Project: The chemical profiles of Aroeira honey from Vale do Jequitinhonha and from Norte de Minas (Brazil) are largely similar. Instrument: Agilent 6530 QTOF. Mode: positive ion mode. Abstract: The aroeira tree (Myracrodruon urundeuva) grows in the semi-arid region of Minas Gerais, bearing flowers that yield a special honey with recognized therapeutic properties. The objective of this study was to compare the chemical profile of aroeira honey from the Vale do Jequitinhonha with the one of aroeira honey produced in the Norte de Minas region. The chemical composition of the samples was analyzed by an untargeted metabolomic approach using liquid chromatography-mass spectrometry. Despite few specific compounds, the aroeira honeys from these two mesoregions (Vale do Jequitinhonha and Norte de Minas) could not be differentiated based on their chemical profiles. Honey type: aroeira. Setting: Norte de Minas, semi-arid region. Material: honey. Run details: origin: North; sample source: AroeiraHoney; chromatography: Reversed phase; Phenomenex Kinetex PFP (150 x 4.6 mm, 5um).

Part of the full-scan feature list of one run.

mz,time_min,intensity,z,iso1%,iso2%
192.065,3.39,2.4e3,-,-,-
398.154,3.39,2.2e3,-,-,-
114.057,3.39,2.0e3,-,-,-
336.069,3.39,1.6e3,-,-,-
158.154,3.40,2.3e3,-,-,-
317.117,3.40,1.3e3,-,-,-
273.102,3.40,1.0e3,-,-,-
152.070,3.41,1.7e3,-,-,-
240.123,3.41,2.4e3,-,-,-
120.954,3.41,1.7e3,-,-,-
367.112,3.41,1.0e3,-,-,-
102.128,3.42,1.6e3,-,-,-
158.995,3.43,2.0e3,-,-,-
125.927,3.44,1.4e3,-,-,-
142.906,3.44,1.2e3,-,-,-
127.074,3.44,1.0e3,-,-,-
109.944,3.45,2.3e3,-,-,-
122.966,3.45,2.0e3,-,-,-
260.113,3.45,1.2e3,-,-,-
239.016,3.45,1.2e3,-,-,-
116.070,3.46,4.3e3,-,-,-
122.096,3.46,3.8e3,-,-,-
104.009,3.46,1.4e3,-,-,-
122.095,3.46,2.4e3,-,-,-
134.060,3.46,1.8e3,-,-,-
393.297,3.47,2.0e3,-,-,-
279.159,3.47,1.7e3,-,-,-
141.958,3.47,1.4e3,-,-,-
303.144,3.47,1.1e3,-,-,-
255.271,3.49,1.4e3,-,-,-
149.060,3.50,1.8e3,-,-,-
140.989,3.50,1.2e3,-,-,-
382.148,3.52,1.0e3,-,-,-
136.060,3.52,1.0e3,-,-,-
174.992,3.54,1.9e3,-,-,-
140.958,3.57,2.0e3,-,-,-
106.970,3.57,1.1e3,-,-,-
294.103,3.58,1.0e3,-,-,-
126.949,3.59,1.7e3,-,-,-
234.149,3.59,1.1e3,-,-,-
216.941,3.59,1.0e3,-,-,-
316.992,3.60,1.8e3,-,-,-
234.989,3.61,9.9e2,-,-,-
174.988,3.62,1.2e3,-,-,-
144.065,3.62,1.2e3,-,-,-
146.080,3.62,1.2e3,-,-,-
130.991,3.63,1.2e3,-,-,-
239.016,3.63,9.8e2,-,-,-
109.944,3.64,1.9e3,-,-,-
441.299,3.64,1.5e3,-,-,-
169.008,3.64,1.1e3,-,-,-
122.097,3.65,3.2e3,-,-,-
122.966,3.65,2.3e3,-,-,-
303.147,3.67,1.1e3,-,-,-
273.185,3.68,1.1e3,-,-,-
135.079,3.68,1.0e3,-,-,-
137.046,3.68,4.4e3,-,-,-
149.066,3.68,1.3e3,-,-,-
138.054,3.68,1.2e3,-,-,-
254.995,3.68,1.2e3,-,-,-
414.270,3.69,2.2e3,-,-,-
128.071,3.69,1.8e3,-,-,-
130.050,3.70,2.7e3,-,-,-
238.072,3.70,1.8e3,-,-,-
116.931,3.70,1.2e3,-,-,-
207.032,3.70,1.1e3,-,-,-
419.318,3.70,1.0e3,-,-,-
256.084,3.71,1.3e3,-,-,-
216.125,3.72,1.1e3,-,-,-
174.992,3.72,1.1e3,-,-,-
270.969,3.73,1.0e3,-,-,-
219.048,3.73,1.5e3,-,-,-
140.958,3.75,1.8e3,-,-,-
216.122,3.75,1.6e3,-,-,-
279.158,3.76,1.1e3,-,-,-
329.085,3.77,1.8e3,-,-,-
145.050,3.79,1.3e3,-,-,-
146.083,3.79,1.0e3,-,-,-
116.071,3.79,1.9e3,-,-,-
122.096,3.80,2.5e3,-,-,-
329.172,3.80,2.1e3,-,-,-
109.944,3.80,1.8e3,-,-,-
297.239,3.81,1.7e3,-,-,-
122.964,3.81,1.6e3,-,-,-
279.161,3.81,1.3e3,-,-,-
340.131,3.81,1.0e3,-,-,-
166.959,3.82,1.7e3,-,-,-
141.957,3.83,1.3e3,-,-,-
100.933,3.85,2.0e3,-,-,-
234.148,3.85,1.3e3,-,-,-
185.042,3.85,1.2e3,-,-,-
186.969,3.85,1.1e3,-,-,-
419.316,3.85,1.0e3,-,-,-
254.994,3.86,1.2e3,-,-,-
127.073,3.86,1.0e3,-,-,-
100.956,3.87,1.6e3,-,-,-
126.949,3.87,1.2e3,-,-,-
114.064,3.87,1.2e3,-,-,-
180.974,3.87,1.1e3,-,-,-
114.951,3.88,1.5e3,-,-,-
223.062,3.88,1.1e3,-,-,-
339.127,3.89,4.5e3,-,-,-
275.110,3.89,4.3e3,-,-,-
198.930,3.89,1.0e3,-,-,-
113.034,3.90,2.9e3,-,-,-
152.070,3.90,1.7e3,-,-,-
297.243,3.90,1.4e3,-,-,-
142.946,3.90,1.1e3,-,-,-
122.055,3.91,9.8e2,-,-,-
130.050,3.93,2.6e3,-,-,-
149.058,3.94,1.2e3,-,-,-
150.980,3.94,1.0e3,-,-,-
133.928,3.95,2.0e3,-,-,-
141.960,3.95,1.2e3,-,-,-
110.071,3.99,1.7e3,-,-,-
234.148,3.99,1.1e3,-,-,-
111.044,4.00,1.6e3,-,-,-
114.948,4.00,1.3e3,-,-,-
158.996,4.00,1.1e3,-,-,-
109.942,4.01,2.7e3,-,-,-
122.967,4.01,2.0e3,-,-,-
392.289,4.01,1.2e3,-,-,-
109.945,4.02,2.3e3,-,-,-
125.928,4.02,1.9e3,-,-,-
179.071,4.02,1.5e3,-,-,-
129.055,4.02,1.1e3,-,-,-
105.070,4.02,9.9e2,-,-,-
174.992,4.03,1.3e3,-,-,-
135.080,4.03,1.2e3,-,-,-
177.165,4.03,1.2e3,-,-,-
109.102,4.03,1.2e3,-,-,-
123.116,4.03,1.0e3,-,-,-
271.263,4.04,1.3e3,-,-,-
255.269,4.04,1.3e3,-,-,-
113.059,4.04,1.2e3,-,-,-
579.291,4.04,1.2e3,-,-,-
441.296,4.04,1.1e3,-,-,-
163.037,4.04,1.1e3,-,-,-
315.158,4.05,3.1e3,-,-,-
329.175,4.05,2.0e3,1,34,-
244.942,4.05,1.8e3,-,-,-
419.316,4.05,1.4e3,1,31,-
353.302,4.05,1.3e3,-,-,-
261.043,4.05,9.9e2,-,-,-
279.160,4.06,2.3e3,-,-,-
943.992,4.06,1.3e3,-,-,-
407.117,4.06,1.2e3,-,-,-
297.241,4.07,2.3e3,-,-,-
161.060,4.07,2.2e3,-,-,-
419.319,4.07,1.0e3,-,-,-
329.173,4.10,2.2e3,-,-,-
207.032,4.10,1.1e3,-,-,-
142.906,4.10,1.0e3,-,-,-
273.185,4.11,1.4e3,-,-,-
325.271,4.11,1.1e3,-,-,-
140.987,4.11,1.1e3,-,-,-
371.316,4.12,1.2e3,-,-,-
113.034,4.15,2.3e3,-,-,-
391.284,4.16,3.3e3,-,-,-
276.146,4.16,1.6e3,-,-,-
267.058,4.16,1.0e3,-,-,-
167.034,4.16,2.0e3,-,-,-
109.944,4.17,2.3e3,-,-,-
125.928,4.17,1.2e3,-,-,-
149.060,4.19,1.5e3,-,-,-
142.994,4.19,1.0e3,-,-,-
219.046,4.20,1.2e3,-,-,-
273.096,4.21,1.4e3,-,-,-
138.966,4.22,3.1e3,-,-,-
337.046,4.22,1.3e3,-,-,-
232.133,4.22,2.8e3,1,21,-
112.956,4.22,1.6e3,-,-,-
313.178,4.22,1.2e3,-,-,-
156.981,4.23,4.6e3,-,-,-
113.964,4.23,3.0e3,-,-,-
276.143,4.23,1.4e3,-,-,-
122.054,4.23,1.2e3,-,-,-
393.297,4.24,2.4e3,-,-,-
134.941,4.24,1.2e3,-,-,-
275.111,4.25,3.6e3,-,-,-
142.991,4.26,1.4e3,-,-,-
152.982,4.26,1.2e3,-,-,-
141.960,4.26,9.9e2,-,-,-
419.312,4.27,1.1e3,-,-,-
116.931,4.27,1.2e3,-,-,-
441.298,4.27,1.2e3,-,-,-
137.064,4.28,2.6e3,-,-,-
102.944,4.28,1.1e3,-,-,-
250.087,4.28,9.8e2,-,-,-
141.958,4.29,1.0e3,-,-,-
316.996,4.30,1.3e3,-,-,-
100.954,4.32,1.3e3,-,-,-
204.057,4.32,1.1e3,-,-,-
126.950,4.33,1.4e3,-,-,-
145.049,4.33,1.1e3,-,-,-
246.089,4.35,1.3e3,-,-,-
273.182,4.36,1.2e3,-,-,-
134.893,4.37,1.9e3,-,-,-
107.068,4.38,1.3e3,-,-,-
125.928,4.38,1.1e3,-,-,-
129.055,4.38,1.1e3,-,-,-
175.920,4.38,1.0e3,-,-,-
122.055,4.38,1.0e3,-,-,-
109.944,4.38,2.4e3,-,-,-
122.097,4.38,2.2e3,-,-,-
174.992,4.38,1.1e3,-,-,-
353.304,4.38,9.9e2,-,-,-
156.962,4.39,1.0e3,-,-,-
137.964,4.40,1.4e3,-,-,-
382.151,4.40,1.0e3,-,-,-
138.964,4.41,2.5e3,-,-,-
115.041,4.42,1.0e3,-,-,-
198.929,4.43,1.0e3,-,-,-
273.095,4.43,1.6e3,-,-,-
353.300,4.43,1.2e3,-,-,-
392.288,4.43,1.1e3,-,-,-
159.065,4.44,1.0e3,-,-,-
123.046,4.45,1.4e3,-,-,-
236.149,4.47,1.0e3,-,-,-
193.930,4.48,1.2e3,-,-,-
204.056,4.48,1.1e3,-,-,-
132.102,4.49,1.8e3,-,-,-
141.004,4.49,1.6e3,-,-,-
120.908,4.49,1.0e3,-,-,-
419.312,4.51,1.2e3,1,28,-
141.960,4.51,1.1e3,-,-,-
134.942,4.51,1.1e3,-,-,-
141.958,4.52,1.7e3,-,-,-
258.135,4.52,9.9e2,-,-,-
143.037,4.53,1.0e3,-,-,-
279.160,4.54,1.5e3,-,-,-
125.927,4.54,1.3e3,-,-,-
315.156,4.54,1.3e3,-,-,-
371.316,4.54,1.0e3,-,-,-
122.097,4.54,2.4e3,-,-,-
122.967,4.54,2.0e3,-,-,-
109.943,4.54,1.8e3,-,-,-
297.239,4.54,1.7e3,-,-,-
151.028,4.54,1.2e3,-,-,-
128.951,4.55,3.3e3,-,-,-
140.984,4.55,1.1e3,-,-,-
271.262,4.55,1.1e3,-,-,-
113.965,4.56,1.9e3,-,-,-
273.185,4.56,1.1e3,-,-,-
126.949,4.58,1.1e3,-,-,-
115.039,4.60,1.1e3,-,-,-
280.114,4.60,1.1e3,-,-,-
142.907,4.60,1.1e3,-,-,-
140.958,4.60,1.9e3,-,-,-
116.931,4.62,1.9e3,-,-,-
216.977,4.64,1.1e3,-,-,-
441.802,4.64,1.0e3,-,-,-
240.942,4.65,2.4e3,-,-,-
353.303,4.65,1.3e3,-,-,-
149.064,4.65,1.3e3,-,-,-
250.084,4.66,1.2e3,-,-,-
140.986,4.67,1.3e3,-,-,-
236.148,4.70,1.3e3,-,-,-
234.148,4.70,1.2e3,-,-,-
152.982,4.70,1.2e3,-,-,-
441.295,4.70,1.1e3,-,-,-
122.965,4.71,1.5e3,-,-,-
122.096,4.72,2.3e3,-,-,-
279.159,4.72,1.9e3,-,-,-
109.944,4.72,1.8e3,-,-,-
142.906,4.72,1.3e3,-,-,-
125.926,4.72,1.2e3,-,-,-
126.969,4.74,1.4e3,-,-,-
174.991,4.75,9.9e2,-,-,-
123.043,4.76,1.0e3,-,-,-
161.062,4.76,2.1e3,-,-,-
295.158,4.76,2.0e3,-,-,-
193.931,4.77,1.2e3,-,-,-
248.150,4.78,1.8e3,1,27,-
134.942,4.78,1.2e3,-,-,-
230.139,4.79,3.3e3,-,-,-
280.118,4.80,2.5e3,-,-,-
298.127,4.80,1.5e3,-,-,-
346.138,4.80,1.4e3,-,-,-
122.057,4.80,1.1e3,-,-,-
126.965,4.81,1.1e3,-,-,-
149.058,4.81,1.6e3,-,-,-
194.082,4.81,1.0e3,-,-,-
309.119,4.82,1.0e3,-,-,-
126.967,4.84,1.2e3,-,-,-
148.038,4.84,1.1e3,-,-,-
114.949,4.84,9.9e2,-,-,-
441.799,4.85,1.4e3,-,-,-
295.158,4.86,1.8e3,-,-,-
109.944,4.86,1.4e3,-,-,-
198.933,4.86,9.9e2,-,-,-
237.087,4.87,3.8e3,-,-,-
122.097,4.87,2.2e3,-,-,-
140.955,4.87,1.4e3,-,-,-
142.123,4.87,1.0e3,-,-,-
122.967,4.88,1.9e3,-,-,-
219.077,4.88,1.2e3,-,-,-
219.047,4.88,1.0e3,-,-,-
128.048,4.89,1.2e3,-,-,-
366.115,4.90,2.7e3,1,27,-
120.953,4.90,2.3e3,-,-,-
146.100,4.90,1.2e3,-,-,-
339.127,4.92,2.2e3,1,22,-
148.042,4.92,1.7e3,-,-,-
141.003,4.92,1.4e3,-,-,-
308.113,4.93,4.0e3,-,-,-
300.145,4.94,2.5e3,-,-,-
175.918,4.94,1.1e3,-,-,-
216.123,4.95,1.4e3,-,-,-
157.009,4.95,1.3e3,-,-,-
311.114,4.95,1.0e3,-,-,-
132.102,4.96,2.9e3,-,-,-
144.102,4.97,1.5e3,-,-,-
282.134,4.97,3.1e3,-,-,-
128.071,4.97,2.3e3,-,-,-
365.106,4.97,2.2e3,-,-,-
108.081,4.97,1.1e3,-,-,-
107.050,4.98,3.0e3,-,-,-
110.070,4.98,1.5e3,-,-,-
122.068,4.98,1.1e3,-,-,-
122.097,4.99,2.6e3,-,-,-
109.944,4.99,2.5e3,-,-,-
109.065,4.99,2.4e3,-,-,-
329.171,4.99,2.1e3,-,-,-
152.903,4.99,2.0e3,-,-,-
125.929,4.99,1.3e3,-,-,-
353.302,4.99,1.3e3,-,-,-
105.044,4.99,1.0e3,-,-,-
161.064,5.00,1.3e3,-,-,-
329.085,5.01,3.7e3,-,-,-
137.060,5.01,3.7e3,-,-,-
118.065,5.01,2.8e3,-,-,-
441.802,5.01,1.2e3,-,-,-
271.977,5.01,1.2e3,-,-,-
220.030,5.02,2.2e3,-,-,-
103.054,5.02,1.9e3,-,-,-
226.046,5.02,1.3e3,-,-,-
309.120,5.02,1.2e3,-,-,-
204.062,5.02,1.2e3,-,-,-
122.025,5.03,1.9e3,-,-,-
273.095,5.04,2.2e3,-,-,-
152.981,5.05,1.8e3,-,-,-
232.152,5.06,2.3e3,1,24,47
126.948,5.07,1.0e3,-,-,-
280.116,5.08,1.8e3,-,-,-
244.942,5.08,1.6e3,-,-,-
126.967,5.08,1.3e3,-,-,-
328.128,5.08,1.3e3,-,-,-
229.155,5.09,3.6e3,-,-,-
161.061,5.10,2.0e3,-,-,-
140.956,5.10,1.7e3,-,-,-
273.184,5.10,1.1e3,-,-,-
316.135,5.11,1.2e3,-,-,-
414.270,5.12,2.1e3,-,-,-
295.160,5.12,1.9e3,-,-,-
180.976,5.13,1.0e3,-,-,-
125.928,5.14,1.2e3,-,-,-
329.170,5.14,1.7e3,-,-,-
122.097,5.16,2.4e3,-,-,-
102.943,5.16,9.9e2,-,-,-
275.110,5.17,3.1e3,-,-,-
280.119,5.17,1.3e3,-,-,-
143.034,5.18,1.6e3,-,-,-
258.134,5.20,3.2e3,-,-,-
392.291,5.20,1.1e3,-,-,-
506.187,5.21,3.4e3,-,-,-
488.175,5.21,1.0e3,-,-,-
127.073,5.22,1.2e3,-,-,-
371.316,5.22,1.0e3,-,-,-
232.134,5.23,2.6e3,-,-,-
189.067,5.23,1.2e3,-,-,-
115.039,5.23,1.1e3,-,-,-
110.070,5.24,1.5e3,-,-,-
134.942,5.24,1.3e3,-,-,-
507.187,5.24,1.1e3,-,-,-
131.930,5.24,4.4e3,-,-,-
429.242,5.24,9.9e2,-,-,-
167.033,5.25,1.4e3,-,-,-
122.097,5.26,2.3e3,-,-,-
109.944,5.26,1.9e3,-,-,-
141.002,5.26,1.4e3,-,-,-
110.071,5.28,1.5e3,-,-,-
295.161,5.28,1.4e3,-,-,-
150.092,5.29,3.0e3,1,17,-
241.155,5.29,2.9e3,-,-,-
198.930,5.29,1.2e3,-,-,-
303.145,5.29,1.1e3,-,-,-
109.104,5.29,1.0e3,-,-,-
141.958,5.30,1.5e3,-,-,-
254.994,5.30,1.2e3,-,-,-
132.044,5.30,1.1e3,-,-,-
207.032,5.30,1.1e3,-,-,-
158.153,5.30,1.0e3,-,-,-
296.114,5.31,1.5e3,-,-,-
125.023,5.31,1.1e3,-,-,-
130.066,5.32,1.7e3,-,-,-
175.087,5.32,1.6e3,-,-,-
158.061,5.33,1.7e3,-,-,-
135.043,5.33,1.2e3,-,-,-
130.063,5.33,1.1e3,-,-,-
